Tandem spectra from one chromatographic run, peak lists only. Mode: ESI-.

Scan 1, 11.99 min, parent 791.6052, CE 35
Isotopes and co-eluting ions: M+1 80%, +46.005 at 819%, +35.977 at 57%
655.550 100
627.521 93
745.600 89
309.987 41
151.815 33
105.937 25
108.119 25

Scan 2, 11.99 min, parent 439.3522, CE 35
166.923 100
223.243 44
70.976 43
328.934 37
320.765 35
128.986 32

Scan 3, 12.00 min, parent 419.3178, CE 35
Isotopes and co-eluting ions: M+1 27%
357.282 100
89.024 59
74.056 29
177.081 29
225.005 29
162.954 24
140.050 24
70.077 23
134.917 23

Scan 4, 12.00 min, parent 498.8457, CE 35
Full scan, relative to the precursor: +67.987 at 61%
294.883 100
174.955 98
164.926 98
226.965 54
200.249 49
310.192 46
95.018 46
99.995 45

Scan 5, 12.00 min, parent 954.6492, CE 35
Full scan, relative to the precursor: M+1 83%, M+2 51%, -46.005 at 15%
910.650 100
778.545 50
421.499 27
542.314 27
690.893 26
617.353 26
294.788 24
140.003 24
172.910 22
168.136 21
117.010 16
98.953 13

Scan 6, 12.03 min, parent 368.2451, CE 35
324.092 100
224.076 61
296.095 49
320.078 46
221.148 46
252.838 44
81.047 44
86.042 42

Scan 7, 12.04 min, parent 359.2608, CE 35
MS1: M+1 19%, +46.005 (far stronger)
331.266 100
164.926 75
154.898 42
313.255 41

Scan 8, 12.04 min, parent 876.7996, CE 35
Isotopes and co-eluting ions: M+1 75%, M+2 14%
281.248 100
773.373 69
592.739 57
290.693 52
410.892 50
343.415 49
138.913 46
354.190 46
216.094 46
232.194 46
130.062 36
95.916 29

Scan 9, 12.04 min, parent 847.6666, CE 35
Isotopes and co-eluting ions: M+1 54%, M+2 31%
669.565 100
801.661 84
627.517 76
354.804 36
460.719 30
334.963 30
333.063 28
141.098 27
222.777 23
99.132 20
115.994 18
105.886 17
104.859 16
104.853 14

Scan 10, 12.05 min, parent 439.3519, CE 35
166.923 100
174.956 43
234.910 41
98.074 24
146.961 23
230.748 22
109.979 22
112.984 21
92.954 21
68.071 19

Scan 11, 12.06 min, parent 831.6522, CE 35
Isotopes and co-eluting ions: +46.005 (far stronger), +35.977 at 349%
626.345 100
280.827 87
112.985 82
165.067 78
171.849 72
111.846 70
128.123 61
115.842 53

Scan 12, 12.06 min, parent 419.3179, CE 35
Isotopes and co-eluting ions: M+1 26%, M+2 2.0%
357.282 100
89.024 51
331.269 34
246.776 30
185.146 30
121.919 29
148.949 28
164.927 28
74.974 26

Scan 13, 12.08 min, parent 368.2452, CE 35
324.091 100
132.917 35
104.952 33
207.771 33
62.018 33
94.014 32
197.808 31
268.953 30
97.971 28

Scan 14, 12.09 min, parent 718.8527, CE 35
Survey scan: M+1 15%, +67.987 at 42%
174.957 100
378.919 62
242.944 58
310.931 45
472.822 27
599.990 27
282.033 25
207.911 25
292.029 24

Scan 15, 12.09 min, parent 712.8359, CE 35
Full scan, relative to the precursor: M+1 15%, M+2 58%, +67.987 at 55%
304.915 100
174.956 69
440.888 28
372.901 22
295.119 21
291.731 19
597.291 18
394.369 15
199.129 15
507.265 14

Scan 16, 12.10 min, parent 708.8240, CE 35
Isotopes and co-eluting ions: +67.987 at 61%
164.927 100
174.957 80
368.890 77
242.944 65
232.915 64
436.875 51
300.903 46
571.459 43
460.249 43
692.922 42
266.753 41
236.955 40
104.948 40
205.845 37
220.227 37
552.256 37
274.803 36
135.027 35

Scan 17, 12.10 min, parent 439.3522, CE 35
166.923 100
174.955 55
234.910 33
360.929 24
338.863 23
146.960 23
166.931 23
352.401 22
225.133 20
129.149 19
226.169 19
65.096 18

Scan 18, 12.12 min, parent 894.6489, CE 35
539.454 100
360.096 99
180.825 94
474.456 93
270.949 93
555.329 89
246.065 85
104.941 82
104.015 68

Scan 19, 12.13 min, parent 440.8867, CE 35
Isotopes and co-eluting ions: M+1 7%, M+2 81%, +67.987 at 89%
174.955 100
304.913 89
146.960 30
419.012 5
172.831 5
131.957 5
196.154 5
151.082 4

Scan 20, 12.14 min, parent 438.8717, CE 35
166.923 100
174.955 72
234.911 25
82.979 22
138.929 20
217.881 19
383.319 19
272.109 18

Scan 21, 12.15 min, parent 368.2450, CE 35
324.092 100
296.096 88
224.076 57
333.690 40
268.067 39
173.841 35

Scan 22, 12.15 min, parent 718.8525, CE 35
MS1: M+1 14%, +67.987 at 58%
174.956 100
672.364 28
310.930 28
242.943 26
378.917 23
241.207 15
625.914 14
412.475 14
551.210 14
117.860 14
359.901 14
96.989 13
260.278 13
96.912 13

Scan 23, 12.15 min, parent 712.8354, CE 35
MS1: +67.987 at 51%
304.915 100
174.956 49
372.902 39
705.214 16
440.888 14
178.990 13
258.276 13
420.281 13
153.981 12
279.885 12
571.650 12

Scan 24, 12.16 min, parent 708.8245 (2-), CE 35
173.404 100
368.888 19
242.942 18
164.926 15
174.955 13
300.900 12
1331.420 12
436.874 12
1166.023 12
621.751 12
751.570 12
968.599 10
395.402 10
484.746 10
442.423 10
245.450 10
279.228 10
813.927 9

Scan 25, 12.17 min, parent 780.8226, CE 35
304.912 100
174.955 66
440.887 40
279.976 39
544.832 36
621.734 34
252.958 30
129.900 26
127.878 25
96.999 24
131.944 23
87.033 19
96.985 17

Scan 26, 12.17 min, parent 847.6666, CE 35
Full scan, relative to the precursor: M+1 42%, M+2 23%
669.565 100
801.659 55
627.518 44
741.598 21
202.877 18
297.127 17
625.237 17
362.675 16
486.448 16
228.998 16
172.970 13
124.004 11
93.940 7

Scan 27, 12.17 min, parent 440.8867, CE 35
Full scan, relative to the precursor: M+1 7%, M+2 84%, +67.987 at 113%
174.955 100
304.913 66
146.960 32
223.765 5
79.871 5
242.902 4
74.969 4

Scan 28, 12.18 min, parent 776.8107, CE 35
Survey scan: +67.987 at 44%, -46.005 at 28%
174.955 100
368.888 52
164.926 48
561.962 47
667.516 45
471.151 42
730.489 41
202.184 40
748.368 37
628.024 37
283.325 35
271.873 35
109.992 30
114.859 29
97.995 21

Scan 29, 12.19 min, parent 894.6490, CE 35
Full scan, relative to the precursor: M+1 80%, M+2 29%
766.325 100
652.448 100
540.259 93
708.749 90
511.207 86
547.427 85
423.968 83
459.297 82
539.022 79
511.916 79
139.024 68
154.098 67
131.155 60
97.917 48
106.935 47
94.983 43

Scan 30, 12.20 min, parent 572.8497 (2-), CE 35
173.403 100
164.926 97
232.913 87
174.955 83
300.901 55
368.888 50
173.412 34
242.942 34
310.931 23
996.532 21
618.233 21
436.875 19
378.916 16
430.208 16
795.685 15
213.353 15
206.702 14
243.122 13

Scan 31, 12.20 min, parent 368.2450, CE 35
324.092 100
224.076 71
199.044 36
296.096 30
143.932 26

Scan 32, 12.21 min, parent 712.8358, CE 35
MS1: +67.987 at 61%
304.915 100
174.956 71
440.888 37
372.900 29
680.681 22
565.607 20
174.841 19

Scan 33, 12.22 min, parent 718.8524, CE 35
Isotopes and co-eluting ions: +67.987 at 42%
174.956 100
242.944 54
310.931 42
378.919 29
104.945 19
672.367 19
337.936 18
250.769 17
514.144 16
499.599 15

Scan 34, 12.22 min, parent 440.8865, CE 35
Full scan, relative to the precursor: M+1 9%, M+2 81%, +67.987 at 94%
174.955 100
304.913 86
146.960 36
333.273 6
416.819 6
103.068 6
423.895 6
72.046 5
135.968 5
130.163 5

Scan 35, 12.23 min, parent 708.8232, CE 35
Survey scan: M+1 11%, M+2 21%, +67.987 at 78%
174.956 100
164.927 63
300.901 42
232.914 42
310.933 40
160.970 35
104.944 34
436.878 34
418.258 31
127.971 29

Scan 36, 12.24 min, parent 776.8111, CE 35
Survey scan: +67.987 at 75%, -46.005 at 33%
164.927 100
368.885 71
174.955 62
522.689 62
707.791 55
521.092 54
693.254 53
292.966 51
276.038 49
104.963 46
108.925 37
133.874 33

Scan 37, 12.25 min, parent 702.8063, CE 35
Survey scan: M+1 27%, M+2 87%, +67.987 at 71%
174.956 100
304.914 97
294.885 65
483.036 54
164.927 50
698.922 44
320.972 44
101.900 44
292.999 42
370.359 40

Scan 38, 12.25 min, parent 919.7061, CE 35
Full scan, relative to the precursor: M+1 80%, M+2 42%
742.607 100
874.703 39
741.604 20

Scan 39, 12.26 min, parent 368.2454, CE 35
324.092 100
224.076 85
296.096 61
338.053 57
191.207 53
104.847 50
146.959 46
151.866 42
66.023 42
313.903 41

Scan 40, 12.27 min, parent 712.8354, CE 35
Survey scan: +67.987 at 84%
304.915 100
174.956 72
372.902 27
440.890 21
297.961 15
192.909 12
133.163 12
168.144 11
404.786 11
122.867 10
129.921 10

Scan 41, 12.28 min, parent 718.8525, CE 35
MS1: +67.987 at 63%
174.956 100
242.944 60
310.931 39
378.917 30
96.976 20
488.969 18
352.015 17
551.677 17
159.163 16
152.902 16
290.083 15
140.991 15

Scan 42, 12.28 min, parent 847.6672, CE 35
669.566 100
801.661 77
627.518 54
512.873 23
274.311 21
566.257 21
223.814 21
479.337 21
168.204 19
168.950 18
144.901 17

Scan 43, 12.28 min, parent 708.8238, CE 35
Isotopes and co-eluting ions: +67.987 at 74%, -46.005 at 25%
164.927 100
174.956 62
368.889 60
160.005 31
104.939 30
121.113 27
307.004 26
409.804 25
463.032 25
323.081 25
127.038 22
174.915 22

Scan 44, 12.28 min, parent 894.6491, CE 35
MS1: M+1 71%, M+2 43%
820.465 100
827.634 97
324.237 97
154.151 87
306.270 85
510.458 81
311.953 78
104.852 50

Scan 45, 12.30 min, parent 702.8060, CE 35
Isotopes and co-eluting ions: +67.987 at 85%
304.914 100
174.955 73
104.980 48
300.742 42
688.239 41
688.954 41
512.280 41
109.954 39
266.184 37
112.874 34

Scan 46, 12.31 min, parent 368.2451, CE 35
324.091 100
224.076 58
296.098 51
330.314 33
210.851 31
73.061 29

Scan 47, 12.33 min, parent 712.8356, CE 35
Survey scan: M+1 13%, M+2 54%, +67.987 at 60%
304.915 100
174.956 64
372.901 29
440.892 17
342.987 15
320.817 13
267.302 13
644.787 12
140.072 12
654.341 12
114.975 12
171.793 11

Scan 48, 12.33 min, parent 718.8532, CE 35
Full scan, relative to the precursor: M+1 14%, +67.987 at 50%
174.956 100
242.944 39
310.931 31
378.919 29
105.013 25
217.212 19
252.257 18
597.721 18
406.307 17
182.797 15

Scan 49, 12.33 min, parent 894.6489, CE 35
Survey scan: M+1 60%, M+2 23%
184.918 100
236.263 98
227.817 94
149.993 87
144.903 83
115.962 74
102.882 68
118.994 65
128.004 64
95.064 53

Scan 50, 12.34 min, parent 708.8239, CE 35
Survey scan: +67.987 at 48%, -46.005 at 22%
164.927 100
174.956 78
436.878 51
368.891 42
232.915 41
689.629 40
544.386 39
104.973 38
300.903 38
367.963 35
161.211 35
275.017 33
441.739 33

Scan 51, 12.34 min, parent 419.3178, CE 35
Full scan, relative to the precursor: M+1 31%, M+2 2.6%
357.281 100
166.808 41
89.024 39
232.908 35
158.979 35
361.282 33
150.006 32
305.045 32
306.221 31
103.089 31
201.956 31

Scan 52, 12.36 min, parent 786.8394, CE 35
600.802 100
679.299 99
760.866 95
225.805 83
228.200 83
330.949 82
138.072 64
103.959 55
115.032 54

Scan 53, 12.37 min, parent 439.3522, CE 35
174.955 100
234.896 88
431.025 84
273.952 79
79.950 77
392.027 72

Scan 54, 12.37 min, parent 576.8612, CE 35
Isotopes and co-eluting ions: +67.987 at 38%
304.913 100
174.955 60
215.249 18
426.328 16
183.950 15
470.152 14
125.026 14
196.060 14
125.031 14
126.136 14

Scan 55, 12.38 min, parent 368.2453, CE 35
324.091 100
296.095 65
339.696 64
71.936 62
202.247 57
187.792 55
261.256 54
280.316 50
101.035 45
115.076 44

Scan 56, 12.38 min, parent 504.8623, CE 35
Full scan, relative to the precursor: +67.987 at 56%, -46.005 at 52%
164.926 100
174.955 89
383.217 41
405.281 38
124.127 38
326.684 36
150.926 36
97.071 36

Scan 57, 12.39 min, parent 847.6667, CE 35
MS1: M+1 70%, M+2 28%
669.565 100
627.519 90
801.662 88
767.649 40
804.620 39
530.521 38
673.013 34
211.241 34
190.236 32
213.178 29
107.128 22
104.991 20
97.932 20
90.955 17
90.004 16

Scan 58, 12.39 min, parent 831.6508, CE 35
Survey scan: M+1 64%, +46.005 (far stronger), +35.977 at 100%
699.558 100
741.603 94
511.276 66
625.632 66
414.434 61
227.077 58
282.688 57
157.980 55
104.968 44
112.985 42
106.904 39
104.922 37

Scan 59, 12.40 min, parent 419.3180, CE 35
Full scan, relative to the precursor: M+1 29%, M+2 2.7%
357.281 100
241.129 64
144.943 54
79.995 51

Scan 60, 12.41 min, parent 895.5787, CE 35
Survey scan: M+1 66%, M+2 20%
849.571 100
394.260 61
403.944 60
700.255 56
189.916 48
147.043 46
159.075 44
157.099 39
103.054 37
126.881 35
106.125 33
104.949 31

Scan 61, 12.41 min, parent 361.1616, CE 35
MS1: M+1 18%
221.153 100
236.104 91
293.174 70
70.041 69
297.795 68
125.904 62
323.023 59
93.040 57
122.019 56
96.917 56

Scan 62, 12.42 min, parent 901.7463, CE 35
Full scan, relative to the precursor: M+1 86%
346.931 100
464.107 89
626.625 81
263.167 74
290.120 72
183.100 64
115.967 49
103.851 40

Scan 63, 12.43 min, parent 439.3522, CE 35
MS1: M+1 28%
123.074 100
407.670 89
271.801 85
311.346 82
294.733 80
284.724 79
110.890 71

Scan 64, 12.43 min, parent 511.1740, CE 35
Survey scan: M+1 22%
333.072 100
465.169 78
392.110 37
178.086 35
106.045 34
130.921 34

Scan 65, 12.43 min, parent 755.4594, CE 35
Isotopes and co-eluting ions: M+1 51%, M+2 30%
709.454 100
577.358 70
501.860 63
282.193 56
260.956 50
173.959 48
151.877 48
144.891 42
116.065 41
119.833 36
102.076 28

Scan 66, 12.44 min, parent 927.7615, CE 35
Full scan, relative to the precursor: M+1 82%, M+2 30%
343.039 100
599.342 81
625.924 79
279.926 78
450.258 76
567.198 74
240.806 72
214.205 72
269.971 70
413.977 68
131.148 62
136.050 61
184.878 60
104.872 48
94.904 45
94.971 37

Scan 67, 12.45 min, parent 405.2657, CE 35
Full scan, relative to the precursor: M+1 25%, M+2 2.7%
332.269 100
314.257 11
268.942 6
65.917 6
94.132 6
175.833 5
213.127 5
107.878 5

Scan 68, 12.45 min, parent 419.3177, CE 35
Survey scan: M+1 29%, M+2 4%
357.281 100
89.024 54
363.807 50
324.980 43
205.818 42
257.772 41
213.847 41

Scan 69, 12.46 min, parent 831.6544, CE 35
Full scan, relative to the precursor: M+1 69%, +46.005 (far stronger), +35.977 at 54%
741.605 100
454.126 88
293.846 81
528.248 76
283.067 72
112.985 70
210.036 68
136.887 59
139.104 57
140.897 57

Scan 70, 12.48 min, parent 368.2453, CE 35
324.091 100
102.019 57
259.231 51
224.076 50
326.828 47
104.913 46

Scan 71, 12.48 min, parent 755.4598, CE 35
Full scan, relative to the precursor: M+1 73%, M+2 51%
709.456 100
577.359 75
662.987 50
484.472 44
631.341 43
211.074 37
159.954 33
124.057 32
121.943 29

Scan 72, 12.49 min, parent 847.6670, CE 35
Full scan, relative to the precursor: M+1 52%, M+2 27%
669.565 100
627.520 68
801.666 60
542.210 30
563.364 30
498.580 28
643.618 28
104.975 27
575.675 27
560.110 26
278.281 25
440.737 24
178.925 24
395.116 24
174.162 23
193.237 23
380.127 22
190.838 22

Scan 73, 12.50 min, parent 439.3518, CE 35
166.923 100
178.185 32
174.955 31
234.911 31
303.731 28
349.862 27
214.218 26
180.907 25
72.082 25
254.765 24

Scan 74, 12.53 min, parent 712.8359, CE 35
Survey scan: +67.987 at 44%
304.914 100
174.956 61
440.892 28
399.154 22
536.239 22
139.967 21
160.196 20
209.111 20
87.122 19
102.120 19

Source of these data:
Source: Homo sapiens
Acquired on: Obitrap ID-X Tribrid
Study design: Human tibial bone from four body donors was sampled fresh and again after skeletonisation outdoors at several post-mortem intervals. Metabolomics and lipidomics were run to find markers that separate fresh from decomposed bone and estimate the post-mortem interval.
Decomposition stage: Fresh
Clinical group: deceased body donor
Method: HILIC, negative ESI, metabolomics
Material: tibial bone
Time: 2-10 days (fresh, pre-placement)
Study: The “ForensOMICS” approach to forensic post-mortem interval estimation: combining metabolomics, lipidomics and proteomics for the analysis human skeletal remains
